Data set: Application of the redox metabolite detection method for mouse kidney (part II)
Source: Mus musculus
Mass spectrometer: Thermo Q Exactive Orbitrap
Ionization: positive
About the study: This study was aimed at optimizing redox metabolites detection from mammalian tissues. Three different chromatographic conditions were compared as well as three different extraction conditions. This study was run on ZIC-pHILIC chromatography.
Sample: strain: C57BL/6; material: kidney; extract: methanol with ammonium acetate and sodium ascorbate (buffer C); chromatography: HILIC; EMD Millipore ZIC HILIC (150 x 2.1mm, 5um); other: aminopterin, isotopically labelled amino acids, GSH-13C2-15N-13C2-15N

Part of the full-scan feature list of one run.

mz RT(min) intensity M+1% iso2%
132.077 14.76 2.7e5 - -
137.046 14.76 2.5e5 - -
162.076 14.76 2.2e5 - -
204.123 14.76 1.9e5 - -
176.116 14.78 6.3e5 7 -
175.128 14.86 2.1e5 - -
184.124 14.86 1.8e5 - -
714.476 14.91 7.5e4 - -
175.131 14.93 9.1e4 - -
184.889 14.96 1.1e5 - -
104.107 14.98 3.8e5 - -
162.112 14.98 3.5e5 - -
991.742 15.03 9.8e4 - -
881.494 15.16 6.9e4 - -
189.134 15.28 1.6e5 - -
933.580 15.28 7.0e4 - -
162.907 15.43 1.2e5 - -
340.267 15.53 7.1e4 - -
933.463 15.61 7.9e4 - -
139.123 15.68 8.6e5 - -
120.102 16.53 5.1e5 - -
339.264 16.88 2.9e5 - -
139.123 17.13 1.1e6 - -
275.207 17.13 9.6e4 - -
119.085 17.31 4.2e5 - -
139.123 17.43 1.1e6 - -
233.967 17.46 3.2e5 - -
257.967 17.46 1.4e5 - -
258.110 17.58 1.0e5 - -
162.112 17.58 7.0e4 - -
181.939 17.73 1.1e5 - -
163.071 17.78 7.5e4 - -
130.933 17.81 7.2e4 - -
352.921 18.05 1.0e5 - -
311.944 18.10 1.4e5 - -
346.982 18.13 1.6e5 - -
452.881 18.13 9.0e4 - -
251.978 18.15 8.0e4 - -
139.123 18.18 1.1e6 - -
174.001 18.25 2.4e5 - -
